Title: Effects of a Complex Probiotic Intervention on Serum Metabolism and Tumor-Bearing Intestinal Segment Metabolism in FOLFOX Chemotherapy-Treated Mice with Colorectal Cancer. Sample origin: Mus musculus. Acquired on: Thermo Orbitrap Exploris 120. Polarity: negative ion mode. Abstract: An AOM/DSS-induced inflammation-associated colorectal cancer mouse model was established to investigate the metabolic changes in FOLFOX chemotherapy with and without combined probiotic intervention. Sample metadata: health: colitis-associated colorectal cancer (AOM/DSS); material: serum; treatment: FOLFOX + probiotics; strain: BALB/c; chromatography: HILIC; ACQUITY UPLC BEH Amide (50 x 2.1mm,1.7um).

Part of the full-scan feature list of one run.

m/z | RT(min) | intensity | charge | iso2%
775.440 | 3.39 | 4.7e5 | - | -
951.425 | 3.39 | 3.7e5 | - | -
640.455 | 3.39 | 3.6e5 | - | -
734.439 | 3.39 | 2.6e5 | - | -
337.235 | 3.39 | 2.3e5 | - | -
532.981 | 3.40 | 1.8e6 | - | -
786.919 | 3.40 | 5.4e5 | - | -
173.017 | 3.40 | 5.2e5 | - | -
692.935 | 3.40 | 4.7e5 | - | -
504.969 | 3.40 | 2.9e5 | - | -
374.040 | 3.40 | 2.9e5 | - | -
557.951 | 3.40 | 2.8e5 | - | -
974.887 | 3.40 | 2.2e5 | - | -
299.005 | 3.40 | 2.0e5 | - | -
219.174 | 3.40 | 2.0e5 | - | -
522.015 | 3.40 | 1.8e5 | - | -
622.078 | 3.41 | 2.0e6 | - | -
728.042 | 3.41 | 2.0e6 | - | -
480.055 | 3.41 | 1.8e6 | - | -
398.052 | 3.41 | 1.6e6 | - | -
234.046 | 3.41 | 1.6e6 | - | -
316.049 | 3.41 | 1.4e6 | - | -
564.037 | 3.41 | 1.3e6 | - | -
562.057 | 3.41 | 1.3e6 | - | -
704.081 | 3.41 | 1.0e6 | - | -
215.039 | 3.41 | 9.1e5 | - | -
668.021 | 3.41 | 7.8e5 | - | -
892.047 | 3.41 | 6.8e5 | - | -
482.034 | 3.41 | 6.6e5 | - | -
119.016 | 3.41 | 5.4e5 | - | -
644.060 | 3.41 | 4.5e5 | - | -
720.947 | 3.41 | 4.1e5 | - | -
586.019 | 3.41 | 3.8e5 | - | -
618.948 | 3.41 | 3.6e5 | - | -
675.478 | 3.41 | 3.1e5 | - | -
101.024 | 3.41 | 2.9e5 | - | -
179.037 | 3.41 | 2.5e5 | - | -
152.043 | 3.42 | 1.0e6 | - | -
182.031 | 3.42 | 3.5e5 | - | -
651.934 | 3.42 | 2.4e5 | - | -
141.032 | 3.42 | 2.2e5 | - | -
504.016 | 3.42 | 2.1e5 | - | -
112.051 | 3.42 | 2.1e5 | - | -
712.931 | 3.42 | 2.0e5 | - | -
450.978 | 3.43 | 1.4e6 | - | -
172.957 | 3.43 | 1.2e6 | - | -
704.916 | 3.43 | 4.3e5 | - | -
232.924 | 3.43 | 4.3e5 | - | -
191.019 | 3.43 | 4.0e5 | - | -
196.993 | 3.43 | 3.1e5 | - | -
810.881 | 3.43 | 2.3e5 | - | -
112.985 | 3.43 | 2.1e5 | - | -
87.008 | 3.43 | 2.1e5 | - | -
94.980 | 3.43 | 2.0e5 | - | -
327.232 | 3.43 | 2.0e5 | - | -
745.917 | 3.43 | 1.9e5 | - | -
524.966 | 3.43 | 1.8e5 | - | -
129.019 | 3.43 | 1.8e5 | - | -
798.900 | 3.43 | 1.6e5 | - | -
235.953 | 3.43 | 1.5e5 | - | -
765.914 | 3.43 | 1.3e5 | - | -
839.902 | 3.43 | 1.2e5 | - | -
154.036 | 3.43 | 1.1e5 | - | -
102.056 | 3.43 | 7.4e4 | - | -
368.975 | 3.44 | 1.0e6 | 1 | -
516.950 | 3.44 | 5.1e5 | - | -
434.947 | 3.44 | 4.3e5 | - | -
638.945 | 3.44 | 3.0e5 | - | -
253.216 | 3.44 | 2.5e5 | - | -
101.980 | 3.44 | 2.4e5 | - | -
610.933 | 3.44 | 2.4e5 | - | -
577.947 | 3.44 | 1.9e5 | 2 | -
556.942 | 3.44 | 1.8e5 | - | -
630.929 | 3.44 | 1.7e5 | - | -
663.915 | 3.44 | 1.5e5 | - | -
826.912 | 3.44 | 1.3e5 | - | -
744.910 | 3.44 | 1.2e5 | - | -
652.437 | 3.44 | 8.4e4 | - | -
904.865 | 3.44 | 8.3e4 | - | -
157.970 | 3.44 | 8.1e4 | - | -
365.266 | 3.44 | 6.0e4 | - | -
217.002 | 3.45 | 6.4e5 | - | -
286.972 | 3.45 | 6.0e5 | - | -
201.025 | 3.45 | 2.1e5 | - | -
728.877 | 3.45 | 1.8e5 | - | -
540.911 | 3.45 | 1.7e5 | - | -
716.896 | 3.45 | 1.7e5 | - | -
474.939 | 3.45 | 1.6e5 | - | -
757.898 | 3.45 | 1.4e5 | - | -
589.928 | 3.45 | 1.3e5 | - | -
724.913 | 3.45 | 1.2e5 | - | -
683.911 | 3.45 | 1.2e5 | - | -
581.912 | 3.45 | 1.2e5 | - | -
695.893 | 3.45 | 1.0e5 | - | -
548.927 | 3.45 | 9.7e4 | - | -
781.861 | 3.45 | 8.3e4 | - | -
822.861 | 3.45 | 7.8e4 | - | -
233.154 | 3.45 | 7.2e4 | - | -
262.954 | 3.45 | 6.3e4 | - | -
132.867 | 3.45 | 6.2e4 | - | -
283.255 | 3.45 | 5.3e4 | - | -
376.905 | 3.45 | 4.8e4 | - | -
204.970 | 3.46 | 3.7e5 | - | -
352.944 | 3.46 | 3.4e5 | - | -
220.118 | 3.46 | 3.3e5 | - | -
622.914 | 3.46 | 2.7e5 | - | -
270.941 | 3.46 | 1.8e5 | - | -
675.895 | 3.46 | 1.5e5 | - | -
392.937 | 3.46 | 1.4e5 | - | -
642.910 | 3.46 | 1.3e5 | - | -
182.988 | 3.46 | 1.2e5 | - | -
528.931 | 3.46 | 1.2e5 | - | -
646.875 | 3.46 | 1.1e5 | - | -
769.878 | 3.46 | 1.1e5 | - | -
601.908 | 3.46 | 1.1e5 | - | -
560.907 | 3.46 | 9.6e4 | - | -
834.842 | 3.46 | 9.4e4 | - | -
310.934 | 3.46 | 9.4e4 | - | -
634.894 | 3.46 | 9.0e4 | - | -
654.891 | 3.46 | 9.0e4 | 2 | -
752.838 | 3.46 | 8.3e4 | - | -
981.808 | 3.46 | 8.2e4 | - | -
662.907 | 3.46 | 8.1e4 | - | -
687.876 | 3.46 | 7.6e4 | - | -
748.875 | 3.46 | 7.5e4 | - | -
100.985 | 3.46 | 7.2e4 | - | -
580.904 | 3.46 | 6.3e4 | - | -
940.807 | 3.46 | 6.3e4 | - | -
813.840 | 3.46 | 5.9e4 | - | -
164.977 | 3.46 | 5.0e4 | - | -
1001.805 | 3.46 | 4.7e4 | - | -
141.046 | 3.46 | 3.9e4 | - | -
429.992 | 3.46 | 3.4e4 | - | -
1087.775 | 3.46 | 2.9e4 | - | -
736.892 | 3.48 | 9.7e4 | - | -
458.908 | 3.48 | 6.8e4 | - | -
188.939 | 3.48 | 5.8e4 | - | -
805.820 | 3.48 | 4.7e4 | - | -
854.840 | 3.48 | 4.5e4 | - | -
171.065 | 3.49 | 2.9e5 | - | -
875.844 | 3.49 | 5.8e4 | - | -
887.824 | 3.49 | 5.6e4 | - | -
203.022 | 3.49 | 3.0e4 | - | -
331.958 | 3.49 | 2.6e4 | - | -
217.107 | 3.50 | 8.0e5 | 1 | -
254.220 | 3.50 | 4.2e4 | - | -
146.957 | 3.51 | 3.1e4 | - | -
146.972 | 3.51 | 3.0e4 | - | -
378.240 | 3.51 | 2.5e4 | - | -
286.059 | 3.52 | 4.3e5 | - | -
304.235 | 3.52 | 8.2e4 | - | -
173.092 | 3.52 | 8.0e4 | - | -
235.973 | 3.52 | 3.0e4 | - | -
173.081 | 3.54 | 1.5e5 | - | -
194.905 | 3.54 | 1.0e5 | - | -
127.051 | 3.54 | 2.5e4 | - | -
255.250 | 3.54 | 2.4e4 | - | -
195.905 | 3.54 | 2.3e4 | - | -
590.430 | 3.54 | 2.1e4 | - | -
249.996 | 3.55 | 4.9e5 | - | -
121.029 | 3.55 | 3.9e5 | - | -
259.129 | 3.55 | 3.4e4 | - | -
290.019 | 3.56 | 1.3e6 | - | -
312.001 | 3.56 | 5.6e5 | - | -
228.087 | 3.56 | 4.6e4 | - | -
313.930 | 3.56 | 3.7e4 | - | -
393.083 | 3.58 | 5.0e4 | - | -
614.929 | 3.58 | 4.3e4 | - | -
147.963 | 3.58 | 3.9e4 | - | -
466.953 | 3.59 | 3.8e4 | - | -
146.957 | 3.59 | 3.6e4 | - | -
696.929 | 3.59 | 3.2e4 | - | -
524.994 | 3.59 | 2.3e4 | - | -
224.023 | 3.60 | 5.8e5 | - | -
230.103 | 3.60 | 2.2e5 | - | -
148.970 | 3.60 | 6.9e4 | - | -
159.066 | 3.60 | 6.0e4 | - | -
630.959 | 3.60 | 4.4e4 | - | -
548.955 | 3.62 | 4.8e4 | - | -
200.053 | 3.62 | 4.1e4 | - | -
577.969 | 3.62 | 3.7e4 | - | -
413.961 | 3.62 | 2.8e4 | - | -
606.940 | 3.62 | 2.6e4 | - | -
654.920 | 3.63 | 2.9e4 | - | -
657.320 | 3.64 | 3.2e5 | 1 | -
301.043 | 3.64 | 8.0e4 | - | -
108.093 | 3.64 | 4.9e4 | - | -
146.958 | 3.64 | 3.5e4 | - | -
458.188 | 3.64 | 2.2e4 | - | -
203.028 | 3.65 | 1.9e5 | - | -
661.040 | 3.65 | 9.0e4 | - | -
150.031 | 3.65 | 6.3e4 | - | -
236.004 | 3.65 | 4.7e4 | - | -
743.043 | 3.65 | 4.3e4 | - | -
677.013 | 3.65 | 3.7e4 | - | -
767.002 | 3.65 | 2.7e4 | - | -
698.995 | 3.65 | 2.5e4 | - | -
706.983 | 3.65 | 2.4e4 | - | -
765.024 | 3.67 | 2.9e4 | - | -
579.037 | 3.68 | 7.3e4 | 1 | -
601.019 | 3.68 | 5.2e4 | - | -
157.050 | 3.68 | 5.1e4 | - | -
187.061 | 3.68 | 4.6e4 | - | -
259.118 | 3.68 | 4.0e4 | - | -
497.034 | 3.68 | 3.7e4 | - | -
115.003 | 3.69 | 3.9e5 | - | -
683.022 | 3.69 | 5.7e4 | - | -
519.016 | 3.69 | 3.0e4 | - | -
637.079 | 3.69 | 2.9e4 | - | -
616.993 | 3.69 | 2.6e4 | - | -
495.055 | 3.71 | 1.1e5 | 1 | -
267.071 | 3.71 | 6.9e4 | - | -
577.058 | 3.71 | 6.6e4 | 1 | -
555.076 | 3.71 | 6.2e4 | - | -
425.122 | 3.71 | 5.3e4 | - | -
769.069 | 3.71 | 3.2e4 | - | -
595.010 | 3.71 | 2.9e4 | - | -
829.090 | 3.71 | 2.7e4 | - | -
289.039 | 3.71 | 2.1e4 | - | -
118.051 | 3.72 | 2.6e5 | - | -
413.052 | 3.72 | 1.3e5 | 1 | -
249.046 | 3.72 | 1.2e5 | 1 | -
473.073 | 3.72 | 1.1e5 | 1 | -
189.076 | 3.72 | 1.0e5 | - | -
391.070 | 3.72 | 1.0e5 | 1 | -
477.118 | 3.72 | 9.1e4 | - | -
559.121 | 3.72 | 8.0e4 | 1 | -
395.115 | 3.72 | 7.4e4 | 1 | -
581.103 | 3.72 | 7.3e4 | 1 | -
499.100 | 3.72 | 6.9e4 | - | -
309.067 | 3.72 | 6.0e4 | - | -
747.088 | 3.72 | 5.3e4 | 1 | -
641.124 | 3.72 | 4.8e4 | - | -
665.085 | 3.72 | 4.5e4 | 1 | -
563.166 | 3.72 | 4.1e4 | - | -
417.097 | 3.72 | 3.8e4 | - | -
645.168 | 3.72 | 3.8e4 | - | -
663.105 | 3.72 | 3.6e4 | - | -
511.029 | 3.72 | 3.3e4 | - | -
481.163 | 3.72 | 3.0e4 | - | -
453.044 | 3.72 | 3.0e4 | - | -
167.931 | 3.72 | 2.7e4 | - | -
763.061 | 3.72 | 2.5e4 | - | -
667.150 | 3.72 | 2.5e4 | - | -
442.157 | 3.72 | 2.5e4 | - | -
687.066 | 3.72 | 2.5e4 | - | -
585.147 | 3.72 | 2.3e4 | - | -
727.171 | 3.72 | 2.3e4 | - | -
476.048 | 3.72 | 2.2e4 | - | -
104.035 | 3.73 | 1.2e5 | - | -
331.049 | 3.73 | 9.5e4 | - | -
371.041 | 3.73 | 4.6e4 | - | -
335.094 | 3.73 | 3.1e4 | - | -
429.025 | 3.73 | 3.1e4 | - | -
575.095 | 3.73 | 2.3e4 | - | -
229.044 | 3.73 | 2.3e4 | - | -
242.051 | 3.74 | 1.2e6 | 1 | -
115.040 | 3.74 | 2.6e5 | - | -
215.032 | 3.74 | 1.7e5 | - | -
283.029 | 3.74 | 5.7e4 | - | -
217.029 | 3.74 | 4.2e4 | - | -
231.035 | 3.74 | 3.4e4 | - | -
347.023 | 3.74 | 2.1e4 | - | -
89.024 | 3.75 | 1.2e6 | 1 | -
118.050 | 3.75 | 9.3e5 | 1 | -
104.035 | 3.75 | 9.2e5 | 1 | -
402.163 | 3.75 | 5.9e5 | 1 | -
127.051 | 3.75 | 5.5e5 | - | -
284.098 | 3.75 | 4.6e5 | - | -
171.006 | 3.75 | 4.4e5 | - | -
318.095 | 3.75 | 4.2e5 | - | -
298.113 | 3.75 | 3.9e5 | - | -
282.251 | 3.75 | 3.9e5 | - | -
256.094 | 3.75 | 3.6e5 | - | -
73.029 | 3.75 | 3.4e5 | - | -
135.029 | 3.75 | 3.4e5 | - | -
227.064 | 3.75 | 3.4e5 | - | -
182.022 | 3.75 | 3.3e5 | - | -
293.175 | 3.75 | 3.0e5 | - | -
253.008 | 3.75 | 2.5e5 | - | -
232.082 | 3.75 | 2.4e5 | - | -
398.120 | 3.75 | 2.1e5 | 1 | -
319.090 | 3.75 | 2.1e5 | - | -
128.035 | 3.75 | 1.9e5 | - | -
195.050 | 3.75 | 1.8e5 | - | -
116.071 | 3.75 | 1.8e5 | - | -
197.021 | 3.75 | 1.5e5 | - | -
480.122 | 3.75 | 1.2e5 | - | -
123.902 | 3.75 | 1.1e5 | - | -
146.059 | 3.75 | 1.1e5 | - | -
339.056 | 3.75 | 1.0e5 | - | -
484.166 | 3.75 | 1.0e5 | - | -
74.024 | 3.75 | 8.4e4 | - | -
112.985 | 3.75 | 8.4e4 | - | -
399.004 | 3.75 | 8.2e4 | - | -
133.014 | 3.75 | 8.0e4 | - | -
566.169 | 3.75 | 7.6e4 | - | -
236.104 | 3.75 | 6.7e4 | - | -
588.151 | 3.75 | 6.4e4 | - | -
113.024 | 3.75 | 6.4e4 | - | -
114.056 | 3.75 | 6.4e4 | - | -
163.024 | 3.75 | 5.8e4 | - | -
165.040 | 3.75 | 5.7e4 | - | -
305.248 | 3.75 | 5.7e4 | - | -
200.032 | 3.75 | 5.1e4 | - | -
142.998 | 3.75 | 5.0e4 | - | -
154.061 | 3.75 | 4.9e4 | - | -
648.172 | 3.75 | 4.9e4 | - | -
652.217 | 3.75 | 4.5e4 | - | -
249.025 | 3.75 | 4.5e4 | - | -
328.235 | 3.75 | 4.5e4 | - | -
248.972 | 3.75 | 4.5e4 | - | -
109.040 | 3.75 | 4.4e4 | - | -
87.008 | 3.75 | 4.3e4 | - | -
246.013 | 3.75 | 4.1e4 | - | -
221.154 | 3.75 | 4.1e4 | - | -
356.993 | 3.75 | 4.0e4 | - | -
317.001 | 3.75 | 3.9e4 | - | -
173.092 | 3.75 | 3.9e4 | - | -
111.020 | 3.75 | 3.6e4 | - | -
105.019 | 3.75 | 3.6e4 | - | -
90.009 | 3.75 | 3.6e4 | - | -
164.038 | 3.75 | 3.5e4 | - | -
409.078 | 3.75 | 3.2e4 | - | -
199.170 | 3.75 | 3.2e4 | - | -
85.029 | 3.75 | 3.1e4 | - | -
234.998 | 3.75 | 3.1e4 | - | -
125.024 | 3.75 | 2.9e4 | - | -
754.136 | 3.75 | 2.9e4 | - | -
174.992 | 3.75 | 2.8e4 | - | -
71.014 | 3.75 | 2.7e4 | - | -
75.008 | 3.75 | 2.7e4 | - | -
241.043 | 3.75 | 2.6e4 | - | -
361.072 | 3.75 | 2.4e4 | - | -
307.263 | 3.75 | 2.4e4 | - | -
114.019 | 3.75 | 2.4e4 | - | -
257.938 | 3.75 | 2.4e4 | - | -
143.107 | 3.75 | 2.4e4 | - | -
159.029 | 3.75 | 2.3e4 | - | -
157.123 | 3.75 | 2.3e4 | - | -
143.071 | 3.75 | 2.3e4 | - | -
303.080 | 3.75 | 2.2e4 | - | -
301.216 | 3.75 | 2.2e4 | - | -
193.035 | 3.76 | 6.9e5 | 1 | -
272.085 | 3.76 | 4.5e5 | 1 | -
302.100 | 3.76 | 3.5e5 | - | -
103.003 | 3.76 | 3.3e5 | - | -
210.053 | 3.76 | 3.1e5 | - | -
131.046 | 3.76 | 3.0e5 | - | -
167.043 | 3.76 | 2.6e5 | - | -
131.034 | 3.76 | 2.6e5 | - | -
99.008 | 3.76 | 2.6e5 | - | -
228.063 | 3.76 | 1.8e5 | - | -
286.101 | 3.76 | 1.7e5 | - | -
299.096 | 3.76 | 1.7e5 | - | -
77.054 | 3.76 | 1.3e5 | - | -
285.069 | 3.76 | 9.2e4 | - | -
274.990 | 3.76 | 8.4e4 | - | -
319.026 | 3.76 | 8.4e4 | - | -
168.077 | 3.76 | 7.8e4 | - | -
206.021 | 3.76 | 7.2e4 | - | -
120.038 | 3.76 | 6.6e4 | - | -
94.980 | 3.76 | 6.5e4 | - | -
173.009 | 3.76 | 5.8e4 | - | -
361.085 | 3.76 | 5.4e4 | - | -
413.104 | 3.76 | 4.5e4 | - | -
329.086 | 3.76 | 4.0e4 | - | -
253.055 | 3.76 | 3.7e4 | - | -
319.077 | 3.76 | 3.4e4 | - | -
113.035 | 3.76 | 3.3e4 | - | -
224.068 | 3.76 | 3.1e4 | - | -
142.051 | 3.76 | 2.7e4 | - | -
177.040 | 3.76 | 2.2e4 | - | -
209.045 | 3.76 | 2.2e4 | - | -
189.012 | 3.78 | 2.9e5 | - | -
188.056 | 3.78 | 2.3e5 | - | -
201.996 | 3.78 | 1.9e5 | - | -
216.023 | 3.78 | 1.4e5 | - | -
202.071 | 3.78 | 1.0e5 | - | -
278.012 | 3.78 | 8.4e4 | - | -
139.001 | 3.78 | 3.7e4 | - | -
330.084 | 3.78 | 2.4e4 | - | -
121.032 | 3.79 | 5.1e5 | - | -
254.015 | 3.79 | 1.1e5 | 1 | -
220.007 | 3.79 | 3.4e4 | - | -
175.061 | 3.79 | 2.6e4 | - | -
258.070 | 3.79 | 2.4e4 | - | -
214.048 | 3.81 | 6.1e5 | - | -
246.098 | 3.81 | 7.9e4 | - | -
299.025 | 3.81 | 4.4e4 | - | -
146.958 | 3.81 | 2.6e4 | - | -
186.038 | 3.81 | 2.2e4 | - | -
143.035 | 3.83 | 2.2e5 | - | -
246.022 | 3.83 | 1.7e5 | - | -
99.045 | 3.83 | 8.2e4 | - | -
345.094 | 3.83 | 3.2e4 | - | -
174.040 | 3.84 | 6.9e5 | - | -
404.104 | 3.84 | 4.2e4 | - | -
167.931 | 3.84 | 3.2e4 | - | -
381.084 | 3.84 | 2.7e4 | - | -
